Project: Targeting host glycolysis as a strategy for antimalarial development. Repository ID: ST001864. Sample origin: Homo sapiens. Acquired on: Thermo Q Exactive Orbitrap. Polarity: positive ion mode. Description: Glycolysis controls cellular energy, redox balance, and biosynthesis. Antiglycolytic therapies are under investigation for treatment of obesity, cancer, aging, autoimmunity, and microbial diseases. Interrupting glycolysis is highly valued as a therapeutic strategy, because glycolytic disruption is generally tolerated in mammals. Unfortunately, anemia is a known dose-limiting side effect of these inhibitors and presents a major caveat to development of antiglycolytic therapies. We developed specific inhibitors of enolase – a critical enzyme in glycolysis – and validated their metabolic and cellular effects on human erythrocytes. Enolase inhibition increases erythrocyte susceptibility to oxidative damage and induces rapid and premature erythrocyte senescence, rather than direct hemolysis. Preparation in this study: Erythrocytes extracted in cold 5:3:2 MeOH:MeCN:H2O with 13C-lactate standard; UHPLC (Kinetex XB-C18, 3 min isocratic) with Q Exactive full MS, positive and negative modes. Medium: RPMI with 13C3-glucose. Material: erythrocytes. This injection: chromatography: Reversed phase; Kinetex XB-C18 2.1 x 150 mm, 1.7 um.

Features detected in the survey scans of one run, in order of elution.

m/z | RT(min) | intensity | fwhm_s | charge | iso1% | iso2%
146.982 | 2.63 | 1.1e5 | 59 | - | - | -
171.102 | 2.63 | 9.1e4 | 51 | - | - | -
232.980 | 2.63 | 6.1e4 | 3 | - | - | -
100.073 | 2.63 | 6.1e4 | 14 | - | - | -
116.002 | 2.64 | 7.0e4 | 28 | - | - | -
139.018 | 2.64 | 6.6e4 | 13 | - | - | -
77.071 | 2.64 | 6.3e4 | 5 | - | - | -
120.528 | 2.64 | 5.9e4 | 5 | - | - | -
101.509 | 2.65 | 9.2e4 | 42 | - | - | -
185.901 | 2.65 | 6.3e4 | 9 | - | - | -
191.082 | 2.65 | 6.2e4 | 13 | - | - | -
118.050 | 2.65 | 6.0e4 | 18 | - | - | -
196.957 | 2.66 | 6.6e4 | 4 | - | - | -
71.086 | 2.66 | 5.5e4 | 7 | - | - | -
131.113 | 2.67 | 5.8e4 | 16 | - | - | -
114.967 | 2.69 | 6.9e4 | 18 | - | - | -
168.066 | 2.69 | 6.6e4 | 8 | - | - | -
186.076 | 2.70 | 6.9e4 | 7 | - | - | -
131.049 | 2.70 | 6.1e4 | 12 | - | - | -
143.118 | 2.70 | 6.0e4 | 5 | - | - | -
195.138 | 2.70 | 5.8e4 | 9 | - | - | -
217.003 | 2.71 | 1.6e5 | 62 | - | - | -
158.986 | 2.71 | 8.0e4 | 29 | - | - | -
253.991 | 2.71 | 7.7e4 | 12 | - | - | -
195.994 | 2.71 | 7.5e4 | 35 | - | - | -
116.547 | 2.71 | 6.7e4 | 6 | - | - | -
234.957 | 2.71 | 6.3e4 | 10 | - | - | -
223.989 | 2.72 | 6.4e4 | 22 | - | - | -
108.518 | 2.73 | 8.3e4 | 8 | - | - | -
223.169 | 2.74 | 6.8e4 | 15 | - | - | -
109.077 | 2.74 | 4.9e4 | 13 | - | - | -
301.141 | 2.75 | 2.9e5 | 13 | - | - | -
227.983 | 2.76 | 9.8e4 | 62 | - | - | -
105.037 | 2.76 | 9.5e4 | 43 | - | - | -
165.983 | 2.76 | 5.5e4 | 13 | - | - | -
158.087 | 2.78 | 7.0e4 | 16 | - | - | -
154.061 | 2.78 | 6.2e4 | 5 | - | - | -
245.079 | 2.79 | 8.8e4 | 26 | - | - | -
111.092 | 2.79 | 6.2e4 | 11 | - | - | -
95.061 | 2.79 | 5.9e4 | 4 | - | - | -
293.855 | 2.82 | 7.0e4 | 13 | - | - | -
140.011 | 2.83 | 6.9e4 | 9 | - | - | -
174.977 | 2.83 | 6.2e4 | 7 | - | - | -
175.108 | 2.83 | 5.3e4 | 11 | - | - | -
163.060 | 2.85 | 5.7e4 | 6 | - | - | -
158.003 | 2.85 | 5.2e4 | 6 | - | - | -
129.055 | 2.86 | 7.6e4 | 8 | - | - | -
178.058 | 2.88 | 6.0e4 | 18 | - | - | -
192.959 | 2.89 | 4.8e4 | 5 | - | - | -
229.907 | 2.93 | 6.1e4 | 4 | - | - | -
65.995 | 2.93 | 5.2e4 | 4 | - | - | -
150.014 | 2.93 | 4.9e4 | 5 | - | - | -
171.113 | 2.94 | 6.2e4 | 7 | - | - | -
191.082 | 2.94 | 5.0e4 | 7 | - | - | -
